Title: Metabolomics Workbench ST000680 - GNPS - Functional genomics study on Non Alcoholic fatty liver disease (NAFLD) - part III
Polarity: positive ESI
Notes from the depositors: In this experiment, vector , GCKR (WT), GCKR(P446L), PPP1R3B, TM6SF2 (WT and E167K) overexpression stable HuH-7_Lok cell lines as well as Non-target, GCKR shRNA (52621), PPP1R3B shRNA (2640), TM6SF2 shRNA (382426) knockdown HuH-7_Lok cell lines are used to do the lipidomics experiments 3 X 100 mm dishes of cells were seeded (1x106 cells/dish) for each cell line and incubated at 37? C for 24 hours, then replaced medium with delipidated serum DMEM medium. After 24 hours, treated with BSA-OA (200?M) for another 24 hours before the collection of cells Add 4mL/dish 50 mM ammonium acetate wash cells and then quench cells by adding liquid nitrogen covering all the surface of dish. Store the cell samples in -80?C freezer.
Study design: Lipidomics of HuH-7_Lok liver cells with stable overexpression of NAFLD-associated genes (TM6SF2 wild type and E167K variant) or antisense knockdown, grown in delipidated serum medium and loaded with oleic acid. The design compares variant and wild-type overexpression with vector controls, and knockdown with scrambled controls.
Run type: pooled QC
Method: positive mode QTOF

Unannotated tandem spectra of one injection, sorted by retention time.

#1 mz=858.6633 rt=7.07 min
184.0733 10
675.5320 7
799.5201 10
800.6135 100

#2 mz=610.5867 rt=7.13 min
59.0620 33
264.2653 5
311.2564 21
312.2618 37
313.2654 25
337.2737 17
338.2756 28
339.2810 23
340.2919 5
575.4929 100
593.5021 24
593.5339 5

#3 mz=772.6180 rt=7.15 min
184.0727 17
629.5444 11
630.5507 15
631.5568 100

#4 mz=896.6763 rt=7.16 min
184.0747 13
812.6144 5
813.6179 52
838.6295 100
896.6805 36

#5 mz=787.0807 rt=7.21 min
184.0727 100
185.0768 7

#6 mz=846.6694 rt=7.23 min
184.0729 11
705.5797 5
788.6140 100
846.6646 23

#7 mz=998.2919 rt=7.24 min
221.0831 1
223.0626 1
266.9990 2
281.0494 5
297.0843 1
341.0182 6
355.0691 17
371.1016 18
415.0368 1
429.0884 12
445.1186 12
503.1069 7
519.1361 3
963.2489 11
998.2869 100

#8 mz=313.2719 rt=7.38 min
57.0732 3
65.0385 1
71.0870 2
81.0716 1
83.0495 1
83.0906 2
85.1007 1
91.0556 10
95.0886 2
97.1054 1
123.1146 2
149.0225 16
205.0851 4
212.0889 1
212.1264 1
239.2424 1
257.2509 3
313.2734 100

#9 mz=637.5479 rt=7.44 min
272.2404 3
311.2594 4
312.2608 12
313.2614 12
314.2657 6
337.2727 15
338.2736 14
339.2863 20
340.2925 22
341.2962 8
342.3011 3
364.2902 2
365.2935 4
602.5134 53
620.5303 29
637.5496 100

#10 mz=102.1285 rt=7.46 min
60.0471 58
60.0839 21
102.1282 100

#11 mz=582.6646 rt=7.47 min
59.0637 4
309.2426 16
311.2597 18
313.2741 100
339.2845 4
339.2977 5
547.4721 60
549.4902 5
565.5013 4

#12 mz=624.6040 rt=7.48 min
59.0633 7
264.2715 4
300.2620 7
311.2508 5
311.2683 7
312.2597 7
324.2649 6
325.2742 13
326.2777 18
327.2775 11
337.2702 7
338.2753 10
339.2876 24
340.2928 17
341.3008 9
351.2859 4
353.2696 21
381.2939 7
547.4675 7
589.5104 100
607.3915 5
607.5186 22
624.5952 83

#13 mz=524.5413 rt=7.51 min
223.1729 7
240.2746 2
256.2610 9
268.2996 39
286.3098 8
506.5329 36
507.5270 2
524.5400 100

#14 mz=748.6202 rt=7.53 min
184.0728 20
605.5518 1
606.5516 2
607.5544 19
748.6136 100

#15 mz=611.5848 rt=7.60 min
311.2579 34
312.2616 35
313.2738 11
314.2772 10
337.2742 6
338.2776 7
339.2890 55
340.2925 63
575.5016 4
576.5045 100
594.5167 11

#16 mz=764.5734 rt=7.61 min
102.1280 14
495.2671 4
551.3273 6
607.3912 9
663.4509 31
764.5714 100

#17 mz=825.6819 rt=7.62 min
184.0726 19
683.5903 1
684.5965 11
766.5378 2
766.5815 1
807.6656 1
825.6748 100

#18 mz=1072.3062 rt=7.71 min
221.0855 1
223.0618 1
266.9974 1
281.0499 4
297.0775 1
341.0189 5
355.0697 14
371.1019 13
415.0334 1
429.0880 10
445.1212 9
503.1057 4
519.1369 2
577.1254 1
652.5994 1
663.4609 1
664.4581 3
665.4608 2
680.4738 1
681.4956 1
1021.2685 1
1037.2694 10
1072.3063 100

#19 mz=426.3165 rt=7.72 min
71.0820 5
162.9515 3
222.0196 4
230.2491 6
264.2710 16
417.3117 26
426.3200 100

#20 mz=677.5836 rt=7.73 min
59.0634 17
579.5234 1
660.5195 1
677.5811 100

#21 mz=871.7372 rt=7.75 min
184.0732 15
813.6141 7
813.6794 100

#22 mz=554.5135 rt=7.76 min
193.1972 4
207.2110 5
265.2752 14
266.2717 10
273.2546 21
291.2678 23
334.2393 5
335.2948 90
379.3170 4
397.3294 13
399.3475 4
519.4843 4
536.5334 16
537.4821 43
554.5128 100

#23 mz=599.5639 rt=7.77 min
299.2571 5
300.2634 5
313.2722 18
314.2772 18
325.2748 6
326.2771 9
327.2878 6
328.2930 7
339.2874 4
340.2909 5
564.5048 100
582.5178 5

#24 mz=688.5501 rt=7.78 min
149.0221 20
203.1751 4
265.2482 5
279.1575 6
313.2721 6
314.2684 11
339.2819 9
340.2915 16
341.2935 11
365.2971 7
366.3093 14
367.3127 10
389.2698 9
393.3007 5
393.3719 10
503.3182 6
653.5402 29
671.5369 100

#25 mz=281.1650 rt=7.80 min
122.0324 5
149.0227 54
150.0261 83
151.0286 100
206.0909 8
207.0905 20
281.1648 20

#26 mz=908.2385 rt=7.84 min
223.0638 2
266.9969 2
281.0494 6
297.0774 1
341.0169 5
355.0711 16
371.1014 19
415.0349 1
429.0871 9
445.1151 13
503.0955 1
519.1211 1
519.1427 1
521.1051 2
629.5043 2
630.5099 2
908.2339 100

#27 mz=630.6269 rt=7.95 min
252.2688 11
262.2502 5
264.2686 100
282.2814 13
577.4882 9
600.6036 14
612.5860 6
612.6111 6
612.6306 5

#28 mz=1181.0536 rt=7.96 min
313.2757 19
339.2935 16
551.5013 32
577.5247 32
586.5451 25
595.5410 6
612.5579 100
1181.0632 34

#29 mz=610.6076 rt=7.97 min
311.2562 34
313.2706 21
337.2765 9
339.2896 51
341.3024 16
575.5027 100
577.5220 5
593.5156 10
610.6027 7

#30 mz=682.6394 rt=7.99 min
496.2717 7
497.2690 10
552.3283 7
553.3337 15
608.3978 5
609.3992 26
665.4591 100
682.6309 18
